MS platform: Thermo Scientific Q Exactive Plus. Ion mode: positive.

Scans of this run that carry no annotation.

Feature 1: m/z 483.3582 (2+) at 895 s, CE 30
mass_to_charge <- c(67.8930, 71.0862, 85.1015, 87.0442, 89.0599, 97.4239, 99.0807, 101.0598, 115.0757, 117.0912, 175.1330, 177.1125, 233.1753, 466.3834)
intensity <- c(104, 52, 61, 149, 78, 71, 37, 1000, 43, 126, 69, 44, 37, 57)

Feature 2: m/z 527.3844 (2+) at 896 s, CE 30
mass_to_charge <- c(85.1013, 87.0442, 89.0597, 97.4274, 101.0960, 115.0752, 117.0909, 133.0861, 141.1639, 175.1327, 203.1274, 233.1750, 237.0759, 510.4087)
intensity <- c(111, 1000, 99, 58, 48, 93, 256, 67, 37, 111, 79, 78, 85, 42)

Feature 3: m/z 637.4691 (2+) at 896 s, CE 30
mass_to_charge <- c(89.0597, 97.4242, 99.0805, 101.0596, 110.0363, 115.0752, 117.0910, 133.0858, 175.1328, 193.0493, 233.1749, 291.2163, 908.6440, 966.6861)
intensity <- c(276, 208, 102, 233, 110, 436, 1000, 218, 560, 114, 269, 109, 114, 105)

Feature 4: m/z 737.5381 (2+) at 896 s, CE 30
mass_to_charge <- c(110.0362, 115.0753, 117.0910, 133.0859, 149.0236, 157.1228, 175.1329, 177.1115, 193.0495, 206.0576, 233.1744, 237.0760, 262.1969, 281.1021)
intensity <- c(398, 687, 1000, 545, 209, 268, 887, 268, 329, 218, 596, 168, 146, 194)

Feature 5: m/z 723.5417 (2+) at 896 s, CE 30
mass_to_charge <- c(101.0597, 110.0363, 115.0755, 117.0909, 133.0860, 157.1221, 175.1329, 177.1121, 193.0496, 206.0574, 233.1750, 237.0757, 291.2167, 349.2592)
intensity <- c(119, 307, 627, 1000, 394, 203, 663, 159, 228, 147, 561, 153, 182, 149)

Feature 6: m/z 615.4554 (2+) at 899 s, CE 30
mass_to_charge <- c(87.0443, 89.0597, 97.4283, 99.0804, 101.0596, 115.0754, 117.0910, 133.0861, 157.1224, 175.1329, 233.1751, 291.2165, 864.6201, 922.6618)
intensity <- c(244, 252, 70, 102, 234, 383, 1000, 184, 94, 470, 233, 83, 91, 122)

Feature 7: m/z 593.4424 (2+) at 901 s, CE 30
mass_to_charge <- c(87.0442, 89.0598, 99.0804, 101.0598, 115.0753, 117.0909, 175.1329, 233.1744, 291.2173, 349.2600, 407.2987, 820.5903, 878.6363, 936.6765)
intensity <- c(264, 131, 132, 170, 346, 1000, 453, 305, 121, 71, 72, 96, 78, 94)

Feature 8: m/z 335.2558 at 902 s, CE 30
mass_to_charge <- c(335.2557)
intensity <- c(1000)

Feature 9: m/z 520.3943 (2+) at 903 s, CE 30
mass_to_charge <- c(87.0442, 97.4263, 99.0804, 101.0963, 108.0858, 115.0754, 117.0910, 157.1229, 175.1329, 204.1542, 233.1750, 262.1954, 264.2684, 291.2168)
intensity <- c(600, 128, 266, 141, 251, 616, 1000, 173, 677, 203, 524, 204, 235, 232)

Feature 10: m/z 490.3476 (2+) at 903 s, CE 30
mass_to_charge <- c(68.1479, 81.0704, 87.0442, 88.0474, 97.4220, 99.0807, 101.0962, 115.0753, 117.0911, 157.1226, 175.1330, 203.1283, 221.1390, 233.1754)
intensity <- c(85, 30, 1000, 34, 41, 51, 33, 87, 130, 28, 64, 76, 45, 50)

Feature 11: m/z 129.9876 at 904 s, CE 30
mass_to_charge <- c(55.0217, 67.9458, 73.2670, 81.6217, 95.5924, 97.4237, 108.2950, 109.3169)
intensity <- c(137, 1000, 121, 114, 135, 478, 121, 111)

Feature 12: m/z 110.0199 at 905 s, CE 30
mass_to_charge <- c(50.7908, 57.4906, 57.9063, 64.1688, 72.7643, 98.9482)
intensity <- c(824, 977, 922, 847, 1000, 949)

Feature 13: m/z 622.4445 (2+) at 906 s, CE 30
mass_to_charge <- c(87.0442, 89.0598, 97.4270, 99.0804, 101.0599, 101.0961, 115.0754, 117.0909, 133.0854, 175.1338, 177.1122, 203.1275, 233.1754, 344.3175)
intensity <- c(1000, 209, 55, 53, 111, 53, 188, 316, 143, 133, 60, 74, 90, 60)

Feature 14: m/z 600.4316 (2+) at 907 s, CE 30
mass_to_charge <- c(87.0441, 89.0597, 99.0803, 101.0598, 110.0364, 115.0752, 117.0909, 133.0860, 157.1226, 175.1328, 203.1281, 233.1754, 283.2637, 344.3162)
intensity <- c(1000, 163, 56, 80, 42, 137, 316, 144, 52, 181, 73, 92, 289, 178)

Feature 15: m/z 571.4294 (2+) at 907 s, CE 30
mass_to_charge <- c(87.0443, 89.0598, 97.4279, 99.0805, 101.0598, 101.0960, 115.0753, 117.0910, 133.0862, 157.1226, 175.1331, 233.1747, 291.2168, 834.6090)
intensity <- c(477, 201, 92, 127, 136, 91, 358, 1000, 134, 84, 525, 259, 109, 87)

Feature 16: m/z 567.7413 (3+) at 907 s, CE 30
mass_to_charge <- c(117.0909, 133.0858, 175.1337, 177.1124, 178.4413, 219.8041, 233.1753, 315.6858, 349.2556, 547.3265, 796.5321, 865.8887, 896.4583)
intensity <- c(800, 896, 1000, 648, 171, 188, 909, 185, 210, 366, 337, 247, 212)

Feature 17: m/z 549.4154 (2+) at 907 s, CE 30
mass_to_charge <- c(87.0440, 97.4259, 99.0803, 101.0597, 101.0960, 108.0856, 115.0754, 117.0910, 157.1225, 175.1325, 233.1750, 291.2165, 349.2575, 407.2998)
intensity <- c(203, 129, 108, 242, 81, 79, 257, 1000, 108, 486, 276, 135, 82, 94)

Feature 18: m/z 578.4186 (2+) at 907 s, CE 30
mass_to_charge <- c(87.0442, 89.0598, 99.0806, 101.0598, 115.0752, 117.0911, 133.0856, 157.1231, 175.1324, 203.1279, 233.1747, 300.2903, 762.5516, 771.7587)
intensity <- c(1000, 93, 62, 108, 111, 233, 42, 58, 110, 48, 68, 199, 39, 38)

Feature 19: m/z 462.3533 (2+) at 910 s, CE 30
mass_to_charge <- c(68.0074, 71.0860, 85.1013, 87.0442, 89.0597, 97.4266, 117.0911, 133.0858, 141.1641, 177.1119, 517.3224, 534.3472, 592.3923, 650.4279)
intensity <- c(389, 964, 1000, 243, 967, 202, 281, 621, 212, 197, 154, 155, 321, 248)

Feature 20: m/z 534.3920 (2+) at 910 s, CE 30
mass_to_charge <- c(87.0441, 89.0598, 99.0803, 101.0597, 102.0631, 108.0861, 115.0752, 117.0909, 175.1328, 233.1742, 256.2648, 291.2168, 771.7891, 776.5607)
intensity <- c(297, 50, 39, 1000, 45, 32, 93, 209, 119, 67, 64, 41, 45, 36)

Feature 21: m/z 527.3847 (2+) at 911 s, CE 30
mass_to_charge <- c(87.0442, 89.0596, 97.4223, 99.0805, 101.0597, 101.0960, 115.0754, 117.0911, 157.1227, 175.1327, 221.0811, 233.1756, 233.6755, 291.2165)
intensity <- c(579, 205, 182, 160, 242, 237, 845, 1000, 212, 667, 504, 616, 160, 272)

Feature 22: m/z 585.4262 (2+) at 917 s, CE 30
mass_to_charge <- c(87.0444, 97.0648, 97.4239, 99.0805, 101.0599, 101.0960, 108.0861, 115.0754, 117.0911, 131.0706, 133.0858, 175.1330, 233.1752, 291.2167)
intensity <- c(397, 144, 312, 233, 159, 200, 146, 606, 1000, 286, 143, 553, 494, 150)

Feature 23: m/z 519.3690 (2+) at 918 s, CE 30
mass_to_charge <- c(87.0442, 97.4217, 97.4281, 99.0805, 101.0962, 115.0753, 117.0910, 157.1223, 175.1332, 203.1281, 233.1775, 284.7053, 519.3680, 760.5339)
intensity <- c(1000, 53, 35, 41, 30, 80, 98, 38, 62, 48, 29, 27, 38, 36)

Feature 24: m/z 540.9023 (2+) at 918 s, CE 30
mass_to_charge <- c(87.0442, 99.0804, 101.0962, 108.0857, 115.0754, 117.0910, 133.0857, 137.1067, 157.1228, 175.1329, 204.1542, 233.1750, 262.1953, 291.2167)
intensity <- c(500, 192, 142, 223, 483, 1000, 133, 152, 168, 753, 164, 549, 131, 146)

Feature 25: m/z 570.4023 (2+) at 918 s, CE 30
mass_to_charge <- c(87.0442, 89.0597, 97.4269, 99.0803, 115.0754, 117.0911, 131.0702, 133.0860, 157.1224, 175.1329, 233.1758, 291.2162, 371.2288, 771.4175)
intensity <- c(1000, 157, 217, 165, 370, 530, 169, 157, 103, 465, 273, 81, 97, 82)

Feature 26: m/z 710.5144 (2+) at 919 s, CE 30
mass_to_charge <- c(99.0805, 101.0598, 115.0755, 117.0910, 133.0859, 157.1227, 175.1331, 177.1123, 193.0498, 206.0568, 233.1749, 281.1022, 291.2159, 710.5075)
intensity <- c(145, 156, 617, 1000, 510, 190, 572, 149, 213, 132, 290, 123, 124, 246)

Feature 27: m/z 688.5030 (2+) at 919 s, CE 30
mass_to_charge <- c(99.0806, 101.0598, 110.0363, 115.0754, 117.0910, 119.0856, 133.0860, 157.1226, 175.1331, 177.1125, 233.1748, 239.1492, 297.1918, 1010.7142)
intensity <- c(106, 121, 85, 490, 1000, 112, 336, 115, 531, 117, 287, 87, 77, 107)

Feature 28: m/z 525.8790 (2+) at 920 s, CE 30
mass_to_charge <- c(85.1014, 87.0441, 89.0597, 97.4209, 97.4277, 99.0805, 115.0753, 117.0906, 133.0856, 157.1226, 175.1331, 233.1752, 307.4463, 327.2001)
intensity <- c(48, 1000, 157, 93, 119, 97, 151, 235, 157, 82, 195, 79, 49, 82)

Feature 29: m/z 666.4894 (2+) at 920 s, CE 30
mass_to_charge <- c(99.0804, 101.0595, 101.0960, 115.0753, 117.0909, 133.0857, 149.0232, 157.1222, 175.1332, 177.1122, 193.0497, 227.2008, 233.1751, 237.0757)
intensity <- c(137, 195, 94, 464, 1000, 196, 87, 130, 514, 113, 94, 88, 288, 112)

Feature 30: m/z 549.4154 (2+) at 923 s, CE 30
mass_to_charge <- c(87.0442, 97.0648, 99.0804, 101.0961, 108.0858, 115.0754, 117.0910, 157.1225, 175.1331, 204.1542, 233.1750, 241.6876, 262.1962, 291.2169)
intensity <- c(657, 119, 247, 191, 337, 547, 1000, 225, 630, 168, 544, 144, 170, 249)

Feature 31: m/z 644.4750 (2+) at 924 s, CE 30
mass_to_charge <- c(89.0597, 97.0649, 99.0805, 101.0598, 101.0960, 115.0754, 117.0910, 133.0856, 157.1223, 175.1330, 233.1749, 349.2570, 771.7964, 878.8134)
intensity <- c(249, 107, 121, 119, 81, 571, 1000, 253, 146, 415, 266, 87, 109, 85)

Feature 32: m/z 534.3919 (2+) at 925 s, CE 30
mass_to_charge <- c(87.0442, 97.4254, 99.0800, 101.0962, 108.0862, 115.0756, 117.0909, 175.1332, 203.1278, 233.1749, 262.1964, 349.2555, 732.5378, 1059.0393)
intensity <- c(1000, 131, 49, 77, 75, 139, 310, 214, 66, 115, 47, 47, 46, 45)

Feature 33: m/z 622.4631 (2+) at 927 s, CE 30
mass_to_charge <- c(87.0443, 89.0598, 97.4222, 99.0804, 100.0870, 115.0757, 117.0909, 157.1223, 175.1329, 193.2234, 233.1753, 306.2565, 771.5426, 903.3367)
intensity <- c(306, 150, 383, 188, 109, 737, 1000, 103, 361, 105, 248, 122, 166, 132)

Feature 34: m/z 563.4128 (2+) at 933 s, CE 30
mass_to_charge <- c(87.0442, 97.0646, 97.4224, 101.0599, 115.0753, 116.0788, 117.0909, 175.1331, 203.1281, 233.1753, 291.2166, 563.4052, 818.5888, 876.6161)
intensity <- c(1000, 90, 219, 157, 475, 75, 567, 323, 75, 191, 89, 79, 90, 85)

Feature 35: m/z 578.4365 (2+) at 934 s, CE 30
mass_to_charge <- c(87.0442, 97.0647, 99.0804, 115.0754, 117.0910, 157.1226, 175.1327, 233.1753, 241.6875, 262.1965, 291.2166, 407.3003, 848.6163, 906.6707)
intensity <- c(224, 104, 136, 678, 1000, 116, 508, 484, 118, 143, 181, 95, 114, 93)

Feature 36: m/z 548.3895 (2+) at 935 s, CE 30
mass_to_charge <- c(87.0442, 97.4249, 99.0805, 101.0963, 115.0755, 117.0910, 157.1221, 175.1330, 203.1281, 233.1746, 264.2690, 284.7072, 395.2661, 548.3867)
intensity <- c(1000, 107, 71, 59, 92, 184, 53, 80, 80, 63, 70, 45, 47, 64)

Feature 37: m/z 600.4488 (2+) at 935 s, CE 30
mass_to_charge <- c(87.0442, 89.8648, 99.0804, 108.0857, 115.0756, 117.0909, 133.0861, 157.1225, 175.1326, 191.4194, 233.1748, 291.2148, 438.9335, 666.2656)
intensity <- c(477, 98, 99, 202, 491, 1000, 95, 120, 668, 98, 278, 96, 115, 114)

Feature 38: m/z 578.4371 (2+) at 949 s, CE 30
mass_to_charge <- c(87.0442, 97.4263, 99.0804, 101.0961, 108.0860, 115.0754, 117.0911, 157.1225, 175.1328, 233.1752, 241.6876, 291.2160, 349.2583, 407.2997)
intensity <- c(655, 246, 266, 186, 314, 410, 1000, 199, 680, 593, 155, 248, 159, 132)

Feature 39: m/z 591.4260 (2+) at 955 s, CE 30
mass_to_charge <- c(87.0442, 90.7517, 97.0646, 97.4231, 115.0753, 117.0910, 157.1229, 175.1337, 233.1760, 240.6803, 285.4453, 445.4357, 591.4260, 596.9728)
intensity <- c(1000, 107, 137, 436, 688, 301, 191, 292, 117, 135, 130, 112, 270, 108)

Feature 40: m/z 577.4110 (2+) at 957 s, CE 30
mass_to_charge <- c(87.0442, 97.4205, 97.4273, 99.0807, 101.0963, 115.0754, 117.0908, 157.1227, 175.1331, 203.1281, 233.1749, 395.2646, 577.4100, 774.1738)
intensity <- c(1000, 59, 128, 90, 89, 180, 241, 118, 159, 79, 110, 97, 132, 55)

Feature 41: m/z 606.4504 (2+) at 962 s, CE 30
mass_to_charge <- c(87.0440, 97.0648, 97.4211, 97.4278, 99.0801, 115.0752, 117.0910, 151.0100, 157.1228, 166.5228, 175.1325, 233.1753, 269.7007, 293.9828)
intensity <- c(155, 188, 241, 260, 107, 1000, 512, 113, 140, 107, 404, 258, 190, 106)

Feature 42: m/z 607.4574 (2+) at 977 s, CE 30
mass_to_charge <- c(87.0441, 97.4243, 99.0805, 101.0962, 108.0858, 115.0754, 117.0909, 157.1221, 175.1329, 233.1759, 241.6874, 291.2168, 299.7294, 668.4800)
intensity <- c(906, 465, 254, 193, 179, 479, 1000, 227, 604, 486, 152, 214, 126, 124)

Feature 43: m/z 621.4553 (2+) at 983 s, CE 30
mass_to_charge <- c(87.0442, 97.4218, 97.4284, 99.0806, 115.0757, 117.0910, 157.1228, 175.1333, 233.1747, 255.6835, 284.7061, 309.0603, 335.2287, 422.7739)
intensity <- c(1000, 236, 138, 97, 187, 479, 190, 205, 147, 98, 128, 80, 79, 85)

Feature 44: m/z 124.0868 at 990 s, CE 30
mass_to_charge <- c(56.6700, 66.0521, 71.3152, 73.1466, 75.5508, 76.8004, 109.2692, 110.0655)
intensity <- c(836, 725, 912, 912, 828, 1000, 921, 873)

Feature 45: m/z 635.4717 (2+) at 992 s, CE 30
mass_to_charge <- c(97.0647, 97.4219, 99.0801, 101.0961, 115.0753, 117.0909, 157.1225, 173.1172, 175.1321, 211.6599, 233.1752, 240.6801, 270.7090, 291.2175)
intensity <- c(176, 124, 177, 129, 1000, 626, 160, 78, 328, 76, 224, 84, 87, 93)

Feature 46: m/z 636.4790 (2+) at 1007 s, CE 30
mass_to_charge <- c(97.4225, 99.0805, 101.0961, 108.0857, 115.0753, 117.0909, 157.1224, 175.1329, 233.1754, 241.6882, 262.1952, 291.2167, 349.2586, 627.9630)
intensity <- c(325, 245, 180, 177, 465, 1000, 237, 721, 582, 213, 266, 289, 182, 155)

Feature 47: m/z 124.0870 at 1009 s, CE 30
mass_to_charge <- c(60.1090, 71.5161, 76.3730, 98.9424)
intensity <- c(896, 1000, 890, 838)

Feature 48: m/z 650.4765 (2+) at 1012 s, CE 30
mass_to_charge <- c(97.4197, 97.4266, 99.0801, 115.0754, 117.0910, 157.1220, 175.1328, 212.6671, 231.9647, 233.1752, 284.7068, 291.2173, 313.7268, 771.5806)
intensity <- c(282, 599, 280, 847, 1000, 373, 581, 171, 150, 468, 182, 189, 186, 245)

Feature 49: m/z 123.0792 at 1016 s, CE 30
mass_to_charge <- c(56.0030, 63.6523, 107.3182, 107.7870)
intensity <- c(1000, 787, 838, 715)

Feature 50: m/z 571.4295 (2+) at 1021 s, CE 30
mass_to_charge <- c(85.1015, 87.0442, 89.0597, 97.4207, 97.4272, 102.0674, 117.0910, 133.0858, 177.1124, 428.2636, 436.7740, 562.9160, 563.4182, 571.4294)
intensity <- c(105, 177, 1000, 95, 106, 110, 114, 539, 291, 121, 127, 265, 141, 177)

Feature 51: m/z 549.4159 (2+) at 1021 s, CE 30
mass_to_charge <- c(80.0547, 85.1013, 87.0441, 89.0597, 102.0674, 124.0805, 133.0858, 177.1124, 221.1376, 243.1512, 406.2482, 540.9006, 541.4044, 549.4129)
intensity <- c(100, 159, 118, 1000, 70, 101, 587, 198, 78, 76, 139, 287, 134, 136)

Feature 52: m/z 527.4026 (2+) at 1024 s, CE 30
mass_to_charge <- c(85.1011, 89.0599, 91.0966, 97.4236, 99.5381, 115.0461, 133.0858, 177.1118, 393.9591, 518.8903, 519.3911, 547.4525, 549.5724, 699.3907)
intensity <- c(158, 1000, 102, 394, 101, 99, 431, 134, 103, 209, 149, 122, 107, 130)

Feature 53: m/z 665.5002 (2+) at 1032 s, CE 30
mass_to_charge <- c(97.4269, 99.0804, 101.0961, 108.0858, 115.0753, 117.0910, 133.0859, 157.1225, 175.1329, 233.1748, 262.1957, 291.2175, 349.2569, 465.3401)
intensity <- c(194, 191, 132, 222, 492, 1000, 90, 254, 548, 405, 200, 108, 89, 91)

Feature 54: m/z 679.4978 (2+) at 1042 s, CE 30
mass_to_charge <- c(97.4209, 97.4277, 99.0807, 115.0756, 117.0911, 133.0862, 175.1328, 233.1746, 255.6860, 262.1972, 529.3434, 573.3966, 671.2393, 771.3279)
intensity <- c(259, 383, 185, 494, 1000, 186, 682, 246, 174, 177, 150, 166, 145, 173)

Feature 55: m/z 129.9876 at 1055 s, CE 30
mass_to_charge <- c(67.9501, 71.0143, 80.8113, 116.7122)
intensity <- c(952, 1000, 920, 943)

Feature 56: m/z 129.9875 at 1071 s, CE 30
mass_to_charge <- c(70.2762, 73.6721, 79.8708, 86.8789, 91.3509, 97.4215, 97.4271)
intensity <- c(833, 870, 857, 813, 772, 1000, 954)

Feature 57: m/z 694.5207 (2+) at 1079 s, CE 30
mass_to_charge <- c(97.4243, 99.0805, 108.0858, 115.0754, 117.0910, 133.0860, 157.1226, 175.1331, 212.6675, 233.1753, 241.6883, 262.1957, 291.2174, 407.3015)
intensity <- c(143, 183, 152, 462, 1000, 146, 233, 775, 118, 500, 116, 141, 183, 137)

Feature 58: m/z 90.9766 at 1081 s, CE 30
mass_to_charge <- c(62.6016, 66.6771, 67.2836, 81.0346, 84.2346, 88.0043, 89.0024)
intensity <- c(712, 899, 689, 661, 702, 775, 1000)

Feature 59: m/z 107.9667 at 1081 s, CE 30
mass_to_charge <- c(57.5725, 70.6082)
intensity <- c(941, 1000)

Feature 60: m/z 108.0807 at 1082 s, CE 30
mass_to_charge <- c(67.2224, 69.7792, 97.4263, 99.2631, 100.6123, 102.2337, 105.6731)
intensity <- c(855, 916, 889, 989, 827, 1000, 915)

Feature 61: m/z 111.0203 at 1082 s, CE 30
mass_to_charge <- c(54.0097, 61.6963, 70.7654, 72.3088, 86.9923, 89.3022, 91.0067)
intensity <- c(976, 1000, 916, 840, 941, 923, 942)

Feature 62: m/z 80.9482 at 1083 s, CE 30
mass_to_charge <- c(54.0344, 55.9684, 80.9481)
intensity <- c(29, 20, 1000)

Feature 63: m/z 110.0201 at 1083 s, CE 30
mass_to_charge <- c(50.9770, 55.5900, 63.9607, 78.4137, 81.1274)
intensity <- c(835, 897, 1000, 963, 858)

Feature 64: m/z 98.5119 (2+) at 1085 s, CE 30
mass_to_charge <- c(55.9350, 56.9428, 57.9354, 72.9376, 79.0546, 81.0700, 87.0042, 88.0042, 90.9478, 97.0096, 113.9636, 115.9640, 116.9717, 131.9745)
intensity <- c(70, 272, 1000, 384, 39, 79, 72, 61, 108, 64, 112, 56, 221, 72)

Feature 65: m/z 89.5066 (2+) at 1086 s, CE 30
mass_to_charge <- c(72.9376, 74.9980, 86.5057, 87.0041, 88.0043, 96.0093, 97.0095, 98.5120, 108.9583, 113.9636, 115.9640, 116.9718, 131.9742, 154.9902)
intensity <- c(257, 90, 91, 781, 92, 119, 82, 219, 132, 1000, 181, 84, 576, 164)

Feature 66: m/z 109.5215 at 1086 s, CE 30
mass_to_charge <- c(52.0607, 55.9975, 69.0153, 70.0413, 76.0787)
intensity <- c(641, 692, 668, 1000, 622)

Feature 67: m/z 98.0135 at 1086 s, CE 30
mass_to_charge <- c(55.9351, 56.9429, 56.9654, 57.9354, 69.9802, 71.9298, 72.9375, 81.0701, 87.0041, 90.9478, 96.0094)
intensity <- c(132, 673, 73, 1000, 58, 58, 823, 130, 232, 254, 91)

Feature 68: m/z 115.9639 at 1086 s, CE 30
mass_to_charge <- c(51.8230, 54.5737, 66.9978, 69.2997, 69.3030, 88.2306, 97.4250, 109.9852)
intensity <- c(629, 499, 583, 810, 1000, 561, 888, 602)

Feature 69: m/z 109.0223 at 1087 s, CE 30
mass_to_charge <- c(55.1970, 57.1006, 62.9186, 69.9131, 70.5586, 77.3417, 97.4249, 106.1906)
intensity <- c(652, 778, 660, 649, 819, 622, 1000, 667)

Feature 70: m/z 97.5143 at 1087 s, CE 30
mass_to_charge <- c(55.0550, 55.9350, 56.9428, 56.9654, 57.9355, 70.0652, 71.9298, 72.9376, 86.0070, 87.0041, 90.9476)
intensity <- c(59, 535, 604, 69, 229, 55, 44, 1000, 37, 453, 456)

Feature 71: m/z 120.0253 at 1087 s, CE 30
mass_to_charge <- c(62.5439, 69.8031, 71.1556, 97.4233)
intensity <- c(645, 1000, 592, 892)

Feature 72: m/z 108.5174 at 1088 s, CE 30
mass_to_charge <- c(70.6055, 97.3135)
intensity <- c(1000, 975)

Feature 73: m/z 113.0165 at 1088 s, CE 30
mass_to_charge <- c(68.4418, 68.9218, 75.2432, 77.1063, 83.3612)
intensity <- c(795, 974, 888, 762, 1000)

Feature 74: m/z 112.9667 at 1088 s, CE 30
mass_to_charge <- c(60.1025, 70.6048, 92.3168, 95.4288)
intensity <- c(1000, 899, 911, 995)

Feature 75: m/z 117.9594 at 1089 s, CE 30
mass_to_charge <- c(50.5152, 69.5659, 69.5693, 97.4259)
intensity <- c(521, 1000, 835, 640)

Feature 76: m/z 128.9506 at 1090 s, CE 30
mass_to_charge <- c(72.7689, 97.4241)
intensity <- c(866, 1000)

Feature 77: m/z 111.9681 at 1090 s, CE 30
mass_to_charge <- c(65.3122, 70.0911, 97.4244)
intensity <- c(555, 1000, 914)

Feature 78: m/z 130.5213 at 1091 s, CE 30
mass_to_charge <- c(80.0525, 87.0043, 88.0044, 97.0091)
intensity <- c(389, 1000, 407, 459)

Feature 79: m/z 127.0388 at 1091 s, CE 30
mass_to_charge <- c(52.4978, 83.3328, 118.9673)
intensity <- c(652, 657, 1000)

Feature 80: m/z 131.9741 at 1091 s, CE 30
mass_to_charge <- c(88.0043, 89.0022, 97.0095, 98.0073, 101.0812, 106.0149, 111.0208, 115.9644)
intensity <- c(680, 476, 1000, 493, 172, 171, 207, 236)

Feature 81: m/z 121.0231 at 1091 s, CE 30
mass_to_charge <- c(69.0985, 97.4259, 98.7875, 114.0216)
intensity <- c(767, 1000, 747, 779)

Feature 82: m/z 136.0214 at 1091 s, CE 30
mass_to_charge <- c(57.0217, 69.1859, 76.2250, 85.2687, 106.4107, 116.9723, 136.0211)
intensity <- c(472, 474, 412, 392, 392, 391, 1000)

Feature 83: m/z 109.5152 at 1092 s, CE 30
mass_to_charge <- c(56.9001, 58.9740, 61.0447, 62.0179, 67.9881, 69.0268, 70.9207, 82.9164, 85.9614, 88.9045, 96.1337, 100.8839, 100.9027, 102.0763)
intensity <- c(881, 867, 853, 846, 884, 827, 1000, 972, 862, 795, 864, 833, 922, 985)

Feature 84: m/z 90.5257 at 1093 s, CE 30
mass_to_charge <- c(55.0549, 55.9351, 57.9354, 59.9308, 65.0391, 72.0813, 72.9376, 73.9382, 74.9382, 78.9995, 84.9460, 87.0042, 88.0042, 89.0020)
intensity <- c(23, 35, 252, 56, 41, 56, 138, 29, 45, 27, 61, 102, 1000, 127)

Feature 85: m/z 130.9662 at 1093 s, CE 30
mass_to_charge <- c(58.8639, 69.9370, 88.0044, 97.0095, 97.4214, 107.7680, 110.4720)
intensity <- c(479, 1000, 770, 726, 439, 441, 506)

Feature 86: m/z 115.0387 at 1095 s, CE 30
mass_to_charge <- c(58.9318, 61.5121, 61.9500, 79.8419, 99.5380)
intensity <- c(990, 954, 915, 1000, 876)

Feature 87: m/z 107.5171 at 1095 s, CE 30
mass_to_charge <- c(53.1173, 69.3238, 69.3270, 69.6907, 71.9212, 76.8462, 97.4239)
intensity <- c(517, 628, 988, 496, 606, 537, 1000)

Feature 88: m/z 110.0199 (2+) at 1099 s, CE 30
mass_to_charge <- c(52.9360, 58.7493, 77.8039, 88.2141, 96.1249, 107.0330, 113.0939, 147.1090)
intensity <- c(745, 747, 808, 765, 1000, 849, 856, 776)

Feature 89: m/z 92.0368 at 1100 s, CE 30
mass_to_charge <- c(52.0189, 59.9309, 64.9006, 89.0021)
intensity <- c(470, 228, 72, 1000)

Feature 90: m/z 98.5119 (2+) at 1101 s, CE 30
mass_to_charge <- c(56.9429, 57.9354, 70.0657, 72.9376, 79.0545, 81.0701, 87.0041, 88.0043, 90.9476, 97.0095, 98.5120, 113.9637, 116.9719, 131.9740)
intensity <- c(191, 842, 204, 648, 319, 1000, 768, 292, 305, 207, 191, 622, 235, 279)

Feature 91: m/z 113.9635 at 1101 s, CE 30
mass_to_charge <- c(54.4952, 60.3921, 63.1173, 70.1843)
intensity <- c(773, 611, 656, 1000)
